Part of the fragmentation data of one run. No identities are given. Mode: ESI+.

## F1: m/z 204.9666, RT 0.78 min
188.0722 (100), 146.0586 (11), 159.0928 (9), 170.0597 (7), 90.9499 (6), 114.9706 (6), 181.9558 (5), 186.9576 (5), 169.1236 (4), 194.9837 (4)

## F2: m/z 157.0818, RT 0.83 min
157.0811 (100), 95.0872 (19), 139.9661 (3)

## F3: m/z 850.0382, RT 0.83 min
807.9979 (100), 850.0449 (42), 808.9972 (16), 675.9872 (11), 676.9958 (7), 359.9462 (6), 247.9230 (6), 248.9134 (6), 328.9640 (6), 803.2201 (5)

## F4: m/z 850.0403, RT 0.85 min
808.0010 (100), 850.0453 (32), 809.0191 (25), 675.9724 (22), 563.9623 (7), 299.9264 (6), 655.9656 (5), 431.9419 (5), 271.9294 (4), 635.9398 (4)

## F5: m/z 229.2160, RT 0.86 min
229.2123 (100), 97.1020 (31), 145.9485 (21), 85.0979 (20), 191.1773 (17), 95.0898 (17), 213.0768 (16), 164.1485 (12), 186.9576 (9), 160.9931 (6)

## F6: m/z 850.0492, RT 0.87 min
807.9939 (100), 850.0470 (40), 675.9683 (18), 809.0048 (17), 635.9578 (8), 655.9721 (7), 245.9356 (7), 254.9649 (7), 227.9261 (7), 317.9320 (7)

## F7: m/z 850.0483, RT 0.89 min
808.0020 (100), 850.0539 (29), 175.9876 (15), 543.9641 (12), 809.0133 (11), 808.9820 (10), 320.9185 (6), 675.9713 (6), 257.9568 (5), 583.9679 (5)

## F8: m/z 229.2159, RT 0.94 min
229.2194 (100), 143.0324 (33), 201.0311 (31), 87.0440 (27), 101.9406 (24), 211.0862 (22), 145.1266 (21), 211.1154 (16), 85.0978 (9)

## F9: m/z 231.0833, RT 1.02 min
231.0831 (100), 184.1149 (15), 114.0536 (10), 124.1149 (7), 154.9847 (6)

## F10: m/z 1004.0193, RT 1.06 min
943.9891 (100), 944.9841 (26), 742.8838 (9), 944.1467 (8), 790.0013 (7), 508.3629 (7), 947.6818 (7), 764.6020 (6), 211.0911 (5), 950.3588 (5)

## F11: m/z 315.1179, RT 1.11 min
149.0604 (100), 277.1476 (15), 293.1768 (14), 277.2158 (11), 281.1686 (10), 300.1325 (10), 296.2572 (9), 297.1567 (5)

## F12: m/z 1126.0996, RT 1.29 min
205.0983 (100), 188.0704 (63), 922.0071 (39), 189.0822 (13), 206.1033 (9), 207.1046 (9), 789.9922 (5), 923.0179 (5), 190.0734 (4), 833.0688 (4)

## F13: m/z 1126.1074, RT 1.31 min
205.0956 (100), 188.0703 (51), 922.0062 (26), 923.0087 (7), 789.9702 (6), 189.0814 (5), 206.1107 (5), 463.0834 (5), 170.0603 (4), 677.9940 (3)

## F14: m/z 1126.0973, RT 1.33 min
205.0974 (100), 188.0692 (32), 922.0167 (24), 206.0951 (8), 543.9606 (3), 205.0436 (3), 923.0124 (3), 403.8447 (3), 612.1727 (2), 159.0922 (2)

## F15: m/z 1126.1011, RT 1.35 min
205.0963 (100), 188.0702 (28), 922.0070 (25), 206.1020 (9), 189.0744 (5), 923.0250 (5), 453.9529 (3), 565.9714 (3), 235.9832 (3), 789.9782 (3)

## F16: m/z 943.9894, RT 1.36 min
943.9974 (100), 249.0537 (7), 309.2115 (5), 384.1112 (5), 311.1969 (4), 614.9448 (3), 566.9606 (3), 902.0422 (3), 528.6938 (3), 709.2905 (2)

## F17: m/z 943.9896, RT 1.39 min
943.9885 (100), 480.9884 (7), 567.4437 (7), 790.0413 (6), 942.1830 (4), 480.4890 (4), 489.8920 (4), 910.7277 (4), 872.8410 (4), 310.0240 (4)

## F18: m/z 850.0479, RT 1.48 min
808.0000 (100), 850.0421 (40), 808.9940 (22), 675.9841 (14), 451.9505 (9), 810.0013 (9), 319.9377 (7), 245.9461 (7), 244.9359 (6), 271.8957 (6)

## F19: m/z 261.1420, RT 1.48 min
261.1408 (100), 198.1150 (21), 84.0397 (19), 216.1018 (12), 244.1218 (12), 133.1097 (11)

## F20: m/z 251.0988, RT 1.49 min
221.9702 (100)

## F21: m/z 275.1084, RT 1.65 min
275.1109 (100), 230.0863 (10), 215.1389 (10)

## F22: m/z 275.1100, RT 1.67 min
275.1102 (100), 256.1349 (13), 215.1440 (11), 273.1755 (11), 239.1319 (10), 259.1621 (10), 238.1021 (9), 217.1006 (9), 267.1359 (6), 235.2248 (4)

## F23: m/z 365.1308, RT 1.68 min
319.1620 (100), 321.1287 (96), 223.0942 (93), 318.1982 (86), 157.1014 (80), 195.1197 (68), 303.1187 (65), 304.1508 (62), 320.1699 (54), 342.1722 (54)

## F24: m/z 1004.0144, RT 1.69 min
944.0002 (100), 945.0043 (24), 482.9922 (11), 509.9365 (9), 301.0084 (9), 922.0330 (9), 574.7914 (9), 565.9822 (7), 341.9336 (7), 509.9013 (6)

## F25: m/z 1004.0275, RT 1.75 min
943.9832 (100), 944.9995 (34), 84.0799 (15), 483.1844 (10), 901.9933 (10), 530.7437 (9), 523.4186 (9), 639.9477 (9), 411.1307 (7), 944.1025 (7)

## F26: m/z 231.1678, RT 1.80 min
207.1771 (100), 214.0840 (97), 185.1553 (26)

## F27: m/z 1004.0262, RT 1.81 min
943.9970 (100), 944.9818 (15), 667.3670 (12), 327.9936 (11), 186.0801 (10), 945.0259 (10), 233.1173 (9), 243.9813 (9), 188.0691 (9), 501.1566 (9)

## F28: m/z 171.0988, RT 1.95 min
135.1159 (100), 149.9431 (79)

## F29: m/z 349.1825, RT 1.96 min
287.0846 (100), 186.0820 (93), 290.2249 (93), 147.0159 (92), 136.0552 (86), 263.0868 (81), 347.2163 (77), 320.1895 (69), 223.0828 (68), 333.3058 (68)

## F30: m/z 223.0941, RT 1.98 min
223.0966 (100), 181.0108 (17), 180.0190 (15), 173.0591 (12), 85.0261 (12), 135.1197 (9), 97.9696 (9), 129.0207 (9)

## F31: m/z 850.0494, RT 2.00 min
807.9929 (100), 850.0513 (37), 809.0060 (19), 675.9752 (19), 299.9221 (14), 695.9944 (10), 810.0107 (9), 297.9272 (7), 543.9530 (7), 318.9235 (7)

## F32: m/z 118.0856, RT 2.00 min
118.0862 (100), 91.0545 (16)

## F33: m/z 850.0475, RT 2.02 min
808.0044 (100), 850.0440 (39), 675.9820 (23), 809.0040 (20), 543.9568 (14), 563.9671 (12), 451.9660 (9), 391.9500 (8), 588.9124 (7), 471.9627 (7)

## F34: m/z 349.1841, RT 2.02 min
186.0761 (100), 210.0300 (73), 347.1149 (71), 327.0017 (63), 303.0907 (61), 261.1857 (56), 253.0665 (51), 267.0557 (44), 321.2045 (32)

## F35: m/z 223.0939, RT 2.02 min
223.0912 (100), 122.0675 (20), 123.1123 (15), 166.1327 (9)

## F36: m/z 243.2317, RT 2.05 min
243.2317 (100), 86.0950 (42), 225.1203 (26), 181.2019 (26), 209.0845 (25), 207.1279 (24), 206.1954 (23), 197.0288 (23), 207.0245 (23), 226.1803 (20)

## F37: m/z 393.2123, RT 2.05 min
167.0303 (100), 223.0885 (81), 356.2094 (76), 347.1810 (75), 234.0672 (73), 391.1599 (60), 333.1964 (56), 290.1075 (49), 349.1635 (43), 341.0266 (35)

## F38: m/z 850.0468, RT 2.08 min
807.9991 (100), 850.0531 (46), 808.9962 (29), 675.9720 (16), 563.9757 (11), 451.9487 (8), 677.0034 (7), 583.9609 (6), 243.1585 (6), 523.9606 (6)

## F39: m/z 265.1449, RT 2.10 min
116.0722 (100), 203.1074 (36), 99.0797 (34), 207.0947 (33), 206.0840 (32), 175.0811 (27)

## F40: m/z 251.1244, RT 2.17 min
245.1044 (100), 209.0426 (87), 99.9903 (72), 235.1181 (60), 178.0573 (58), 217.1959 (49), 210.0358 (45)

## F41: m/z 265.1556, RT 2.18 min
209.1139 (100), 191.1148 (90), 259.1172 (86), 166.0775 (81), 121.0984 (78), 181.0398 (76), 176.9818 (74), 201.0186 (65), 120.0395 (63), 163.0231 (54)

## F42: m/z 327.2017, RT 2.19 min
327.2039 (100), 133.0830 (40), 177.1080 (35), 325.2685 (28), 265.1426 (23), 121.1033 (21), 267.1188 (18), 99.1203 (17), 120.0829 (17), 307.2060 (17)

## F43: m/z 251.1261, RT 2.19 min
251.1286 (100), 123.1158 (17), 191.1003 (11), 227.9583 (9), 221.1314 (8), 177.1668 (8), 245.1036 (3)

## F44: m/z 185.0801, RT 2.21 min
185.0825 (100), 169.0559 (23), 154.0582 (18), 162.0063 (18), 179.1018 (15), 125.0583 (12), 153.0452 (6)

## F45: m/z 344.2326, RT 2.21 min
327.1997 (100), 133.0832 (20), 185.0817 (20), 226.0689 (19), 328.2047 (16), 315.0626 (15), 165.0776 (14), 283.2346 (14), 187.1120 (13), 177.1180 (13)

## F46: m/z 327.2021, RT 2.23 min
327.2037 (100), 177.1161 (57), 325.1624 (26), 133.0815 (18), 221.1394 (15), 147.0702 (11), 95.0514 (9), 237.2272 (9), 285.2739 (9), 131.0915 (8)

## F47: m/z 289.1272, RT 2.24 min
289.1250 (100), 287.0943 (18), 247.1177 (12), 173.1053 (10), 244.0903 (9), 144.0683 (7), 205.0110 (7), 287.2187 (5)

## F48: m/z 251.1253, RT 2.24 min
251.1273 (100), 228.0573 (20), 207.0606 (18), 217.1086 (14), 107.0860 (13), 197.1612 (12), 173.0833 (12), 136.9319 (11), 208.1579 (11), 235.2115 (10)

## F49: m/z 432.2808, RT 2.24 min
432.2840 (100), 415.2544 (62), 373.1245 (35), 221.1381 (26), 373.8828 (26), 177.1102 (25), 317.0158 (22), 233.0715 (21), 133.0812 (21), 258.1672 (21)

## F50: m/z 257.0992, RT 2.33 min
257.0960 (100), 85.0995 (18), 143.1097 (17), 246.1057 (17), 239.1332 (13), 238.2192 (12), 241.1369 (11)

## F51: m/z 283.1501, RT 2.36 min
283.1512 (100), 243.2355 (24), 263.2329 (19), 281.1342 (17), 105.0723 (15), 207.2066 (15), 225.2232 (15), 191.1707 (14), 111.1155 (14), 129.0965 (12)

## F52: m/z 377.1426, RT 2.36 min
377.1433 (100), 319.1380 (65), 363.2162 (26), 279.0509 (25), 311.1972 (24), 151.0360 (23), 255.1026 (23), 294.1662 (23), 317.1855 (22), 301.1227 (20)

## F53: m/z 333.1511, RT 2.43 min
333.1530 (100), 331.1654 (13), 149.0606 (11), 215.1343 (11), 133.0609 (11), 288.1300 (9), 318.1317 (8), 127.0363 (8), 201.1223 (8), 167.1029 (7)

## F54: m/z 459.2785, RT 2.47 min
177.1096 (100), 133.0911 (59), 133.0564 (30), 265.1706 (28), 239.1674 (27), 276.1271 (26), 235.1169 (23), 287.0863 (23), 371.2286 (21), 396.2217 (19)

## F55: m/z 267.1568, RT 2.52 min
249.1108 (100), 267.1532 (77), 157.0704 (22), 183.0938 (21), 233.2214 (18), 168.0549 (17), 251.2389 (17), 209.1143 (16), 249.0809 (16), 159.0825 (15)

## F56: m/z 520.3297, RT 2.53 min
503.3109 (100), 520.3243 (97), 504.3085 (34), 229.9225 (31), 133.0869 (30), 518.2468 (30), 89.0596 (29), 311.2096 (29), 103.0372 (25), 197.1083 (25)

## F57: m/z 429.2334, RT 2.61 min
429.2376 (100), 133.0845 (82), 103.0371 (68), 147.0676 (32), 191.0862 (28), 237.1292 (28), 236.1249 (27), 177.1045 (26), 221.1370 (26), 254.1514 (23)

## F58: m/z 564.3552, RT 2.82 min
564.3515 (100), 547.3290 (47), 133.0822 (19), 89.0580 (11), 175.0947 (11), 337.0976 (11), 505.1127 (8), 165.0694 (7), 87.0410 (7), 177.1083 (6)

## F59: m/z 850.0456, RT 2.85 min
808.0090 (100), 850.0473 (31), 809.0101 (19), 675.9987 (11), 431.9640 (10), 676.9833 (9), 543.9609 (7), 563.9694 (7), 175.9895 (7), 320.9318 (7)

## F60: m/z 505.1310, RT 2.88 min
505.1238 (100), 502.2964 (16), 261.0758 (16), 443.1620 (13), 132.0989 (13), 261.1469 (12), 117.0538 (12), 135.0789 (12), 444.1631 (12), 245.1481 (11)

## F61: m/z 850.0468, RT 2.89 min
808.0020 (100), 850.0441 (33), 675.9801 (17), 655.9663 (14), 809.0032 (14), 245.9359 (8), 583.9663 (6), 543.9554 (6), 431.9385 (5), 525.1339 (5)

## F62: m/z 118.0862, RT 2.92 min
118.0867 (100), 118.0535 (15)

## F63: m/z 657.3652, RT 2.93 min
657.3569 (100), 363.1900 (10), 267.1528 (7), 189.0903 (7), 219.1103 (6), 164.0105 (6), 107.0487 (6), 655.1796 (5), 498.3773 (5), 101.0669 (5)

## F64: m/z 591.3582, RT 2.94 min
591.3503 (100), 133.0849 (53), 177.1103 (33), 89.0586 (18), 178.1137 (11), 221.1329 (10), 283.1696 (8), 397.2376 (7), 275.1183 (7), 421.1111 (6)

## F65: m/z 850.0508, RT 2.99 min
807.9968 (100), 850.0464 (36), 809.0026 (28), 675.9771 (14), 267.1551 (11), 174.0021 (9), 577.2297 (9), 603.2148 (8), 550.1017 (7), 227.9282 (7)

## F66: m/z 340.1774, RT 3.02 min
340.1738 (100), 338.1054 (58), 177.1130 (58), 197.1306 (47), 264.0805 (45), 311.1973 (42), 311.1752 (37), 158.0680 (35), 281.2241 (35), 221.1340 (34)

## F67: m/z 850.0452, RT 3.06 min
807.9997 (100), 850.0496 (52), 809.0122 (23), 431.9431 (12), 543.9662 (9), 675.9604 (9), 471.9649 (8), 498.7373 (6), 316.0854 (6), 337.9351 (6)

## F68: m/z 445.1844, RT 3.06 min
445.1777 (100), 166.0885 (12), 277.0942 (9), 375.2145 (8), 290.0928 (7), 125.0985 (7), 443.2223 (7), 345.0608 (7), 189.1250 (7), 411.1479 (6)

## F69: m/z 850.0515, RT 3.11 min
807.9963 (100), 850.0492 (26), 809.0024 (17), 675.9847 (14), 809.0658 (11), 543.9661 (8), 543.9399 (6), 299.9296 (6), 451.9588 (6), 527.0175 (6)

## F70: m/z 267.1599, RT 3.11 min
209.1846 (100), 263.0823 (93), 215.1412 (87), 210.1224 (74), 191.0350 (70), 129.0487 (56), 233.0750 (56), 223.1326 (55), 249.1346 (52), 265.1404 (46)

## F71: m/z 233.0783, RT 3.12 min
233.0769 (100), 177.0911 (43), 173.0764 (31), 217.1192 (28)

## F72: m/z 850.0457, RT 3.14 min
808.0015 (100), 850.0447 (19), 808.9995 (12), 675.9703 (11), 583.9706 (8), 655.9672 (6), 359.9468 (5), 543.9711 (5), 295.0840 (5), 339.9467 (4)

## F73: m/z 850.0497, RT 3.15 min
808.0045 (100), 850.0469 (34), 675.9880 (16), 227.9284 (11), 543.9803 (10), 471.9534 (9), 808.9861 (8), 809.0102 (7), 359.9529 (7), 809.9998 (5)

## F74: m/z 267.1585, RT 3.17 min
189.0939 (100), 153.1171 (97), 250.1210 (94), 173.1128 (93), 256.0848 (81), 209.1884 (60), 265.1338 (56), 235.0868 (46), 207.0933 (34)

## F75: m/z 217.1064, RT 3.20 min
217.1077 (100), 150.9823 (16), 173.0827 (12), 183.1045 (10), 189.0494 (10), 209.0505 (9)

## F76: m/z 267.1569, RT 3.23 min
267.1547 (100), 250.1135 (21), 133.0440 (16), 149.1336 (16), 191.1006 (14), 227.2033 (14), 249.1457 (13), 249.1129 (11), 249.1721 (10), 250.1518 (10)

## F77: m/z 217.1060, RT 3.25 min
173.0798 (100), 200.1961 (58), 155.0663 (36), 89.0239 (35), 97.9908 (26), 198.1597 (25)

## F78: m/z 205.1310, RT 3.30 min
205.1293 (100), 178.1266 (26), 184.0701 (19), 144.0618 (12), 167.1043 (10), 161.1315 (8)

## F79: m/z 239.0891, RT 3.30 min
239.0893 (100), 99.1208 (11), 187.1093 (9), 223.1101 (8), 205.1878 (8), 85.0959 (7), 223.2059 (5)

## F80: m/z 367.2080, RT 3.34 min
367.2045 (100), 251.1254 (60), 365.1245 (18), 310.1667 (17), 133.0854 (17), 365.1602 (15), 295.1435 (14), 235.1172 (13), 330.1797 (12), 150.0677 (12)

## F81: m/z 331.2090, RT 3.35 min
331.2121 (100), 150.0661 (24), 313.2061 (20), 237.1252 (19), 109.0622 (17), 249.1233 (17), 184.1077 (16), 312.2155 (13), 217.1192 (12), 195.0600 (12)

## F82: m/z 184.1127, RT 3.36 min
179.1133 (100), 165.0793 (78), 101.9452 (46), 113.9654 (46), 161.0893 (45), 95.0142 (44), 159.9713 (37), 177.9877 (31), 163.1115 (28), 155.0466 (15)

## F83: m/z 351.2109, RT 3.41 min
351.2126 (100), 349.1860 (16), 235.0942 (10), 333.1991 (7), 307.1085 (6), 277.1021 (5), 233.1153 (4), 334.2090 (4), 321.1291 (4), 231.0644 (3)

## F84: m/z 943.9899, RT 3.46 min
943.9818 (100), 273.1552 (12), 155.0810 (11), 922.9983 (11), 127.0792 (10), 597.3885 (10), 308.0439 (9), 311.1431 (9), 283.0874 (8), 354.7804 (8)

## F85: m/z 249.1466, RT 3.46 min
249.1450 (100), 230.2263 (15), 247.2439 (14), 163.1077 (10), 189.1067 (10), 231.1782 (6)

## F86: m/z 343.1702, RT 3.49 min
343.1703 (100), 163.0681 (13), 300.8857 (11), 164.0807 (11), 137.0532 (10), 89.0602 (10), 325.2323 (10), 105.0308 (9), 324.2270 (9), 157.0925 (9)

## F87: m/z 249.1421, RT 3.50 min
124.0879 (100), 203.0728 (48), 174.1366 (41)

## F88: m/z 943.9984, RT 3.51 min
943.9891 (100), 208.9165 (17), 217.0928 (15), 508.2882 (15), 215.1154 (14), 125.0266 (13), 561.1418 (13), 381.1554 (12), 423.1776 (12), 406.1330 (12)

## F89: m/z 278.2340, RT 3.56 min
278.2316 (100), 149.0242 (35), 100.0210 (20), 237.0836 (20), 118.0836 (19), 237.1118 (13), 259.0547 (13), 186.1849 (12), 192.0943 (12), 187.1947 (11)

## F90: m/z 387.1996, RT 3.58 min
387.2007 (100), 187.0956 (16), 133.0882 (10), 261.0548 (9), 89.0562 (9), 99.0571 (9), 193.1214 (9), 259.0682 (8), 359.1616 (8), 183.1064 (8)

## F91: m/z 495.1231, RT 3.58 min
259.0551 (100), 260.0697 (37), 244.1347 (23), 86.0941 (22), 493.2643 (19), 233.0729 (18), 316.1822 (18), 305.1754 (17), 177.1083 (16), 415.1829 (16)

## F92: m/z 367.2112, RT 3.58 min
365.1347 (100), 365.2019 (95), 347.2137 (50), 215.1272 (40), 123.0430 (31), 303.1891 (30), 180.1073 (29), 330.0849 (29), 225.1090 (27), 267.1511 (27)

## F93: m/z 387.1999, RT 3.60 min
387.1985 (100), 133.0858 (19), 163.0692 (19), 352.2292 (18), 183.0993 (16), 230.1088 (16), 97.0994 (15), 147.0476 (15), 123.0420 (14), 343.1462 (13)

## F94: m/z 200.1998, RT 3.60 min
200.1987 (100), 141.0850 (13), 184.1039 (12), 145.0862 (8)

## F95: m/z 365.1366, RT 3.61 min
99.0457 (100), 363.1841 (57), 291.1451 (52), 113.0163 (45), 321.2179 (43), 184.0174 (43), 207.0983 (42), 245.2258 (41), 339.0302 (40), 255.1384 (39)

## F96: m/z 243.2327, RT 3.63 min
243.2350 (100), 102.0969 (19), 209.1588 (19), 182.0544 (18), 207.1397 (17), 201.1788 (10)

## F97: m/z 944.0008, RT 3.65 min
943.9950 (100), 151.0784 (14), 322.1261 (13), 213.1579 (12), 389.2728 (10), 543.2842 (10), 143.0712 (10), 202.1240 (10), 385.1469 (9), 203.1051 (9)

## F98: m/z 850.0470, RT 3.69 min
807.9984 (100), 850.0432 (28), 675.9805 (20), 809.0084 (13), 563.9755 (11), 221.1011 (7), 187.0985 (7), 179.1146 (7), 359.9380 (7), 315.2006 (6)

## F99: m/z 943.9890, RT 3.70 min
943.9913 (100), 185.1351 (10), 145.1036 (9), 271.1544 (9), 201.0177 (9), 413.2201 (9), 197.0765 (8), 385.2249 (8), 673.3835 (8), 233.1548 (8)

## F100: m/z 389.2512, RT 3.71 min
389.2457 (100), 187.0727 (13), 329.0871 (12), 257.1075 (12), 189.0888 (11), 371.2130 (11), 149.0150 (11), 271.1463 (10), 357.1328 (10), 168.1028 (9)

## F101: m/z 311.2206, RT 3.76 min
311.2245 (100), 211.1710 (51), 230.1460 (35), 169.1183 (33), 293.2242 (29), 155.1034 (25), 235.2128 (24), 275.1924 (22), 209.1573 (22), 165.1212 (21)

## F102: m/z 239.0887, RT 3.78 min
239.0902 (100), 107.0840 (13), 165.1629 (10), 175.1484 (9), 167.0694 (7), 107.0716 (6), 220.1308 (6), 223.2024 (6), 85.0311 (5), 163.0800 (5)

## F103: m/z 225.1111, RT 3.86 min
202.0218 (100), 209.1238 (99), 127.1124 (83)

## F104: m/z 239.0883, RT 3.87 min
239.0902 (100), 161.1027 (5), 179.0735 (5), 217.0624 (1)

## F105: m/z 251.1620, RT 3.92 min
251.1606 (100), 209.1185 (12), 193.1403 (9), 233.1535 (9), 179.1477 (8), 191.1098 (8), 152.1163 (7)

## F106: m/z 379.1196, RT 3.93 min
379.1212 (100), 359.2446 (31), 333.1237 (24), 377.1559 (21), 217.1513 (21), 217.1351 (20), 197.1150 (20), 377.1791 (18), 221.0679 (18), 281.1302 (18)

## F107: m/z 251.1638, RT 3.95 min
233.1488 (100), 105.0697 (63), 211.1953 (58), 125.0590 (53), 115.1181 (50), 233.1176 (44), 161.0517 (17)

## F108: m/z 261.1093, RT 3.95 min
261.1125 (100), 186.1549 (15), 109.0683 (14), 225.1576 (11)

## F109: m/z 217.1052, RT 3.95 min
217.1046 (100), 143.1031 (28), 158.1518 (20), 125.0922 (16)

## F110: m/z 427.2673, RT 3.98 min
427.2624 (100), 184.1108 (13), 375.1979 (13), 425.2905 (12), 249.0424 (12), 425.1898 (12), 399.1789 (12), 411.1429 (10), 247.1674 (10), 325.1215 (10)

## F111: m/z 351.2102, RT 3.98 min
351.2123 (100), 349.1980 (44), 165.0925 (26), 333.2606 (20), 241.1828 (15), 97.0700 (13), 329.1227 (13), 269.1079 (13), 104.0666 (13), 239.0915 (12)

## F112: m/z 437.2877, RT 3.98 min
437.2844 (100), 435.2614 (12), 265.1061 (7), 193.0798 (7), 310.1449 (7), 195.1269 (6), 205.0943 (6), 351.1377 (6), 168.0738 (6), 219.1006 (6)

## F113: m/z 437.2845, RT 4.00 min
437.2886 (100), 435.2676 (50), 251.1270 (20), 419.2831 (20), 400.2562 (18), 435.2348 (17), 181.0489 (15), 345.2367 (15), 195.1699 (15), 125.0976 (14)

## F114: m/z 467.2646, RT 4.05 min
467.2597 (100), 251.1280 (60), 265.1371 (25), 465.2533 (20), 431.2495 (19), 193.0776 (18), 465.3012 (17), 409.2151 (15), 433.2539 (15), 303.1943 (14)

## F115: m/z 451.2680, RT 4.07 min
451.2686 (100), 133.0833 (31), 433.2071 (28), 449.2093 (18), 449.2511 (17), 195.1353 (17), 353.1473 (16), 393.2227 (16), 434.2073 (15), 351.1427 (14)

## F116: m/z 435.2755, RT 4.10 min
245.1293 (100), 390.2116 (77), 403.2138 (67), 181.0498 (60), 153.0541 (59), 358.2017 (59), 415.2129 (59), 209.1134 (58), 165.0172 (54), 155.0800 (52)

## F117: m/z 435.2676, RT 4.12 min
176.1019 (100), 378.1852 (91), 138.0808 (89), 312.2189 (74), 433.2239 (74), 430.1780 (72), 191.0533 (70), 325.1589 (67), 155.0658 (65), 285.0672 (64)

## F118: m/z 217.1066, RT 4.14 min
217.1063 (100), 215.0179 (10)

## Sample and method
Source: Homo sapiens
Acquired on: maXis
Preparation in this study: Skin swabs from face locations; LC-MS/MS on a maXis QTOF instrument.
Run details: material: facial skin swab; treatment: Colgate facial cleanser; time: day 14, 24 hours after use
Dataset: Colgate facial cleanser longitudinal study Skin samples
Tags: Facial cleanser, skin, temporal
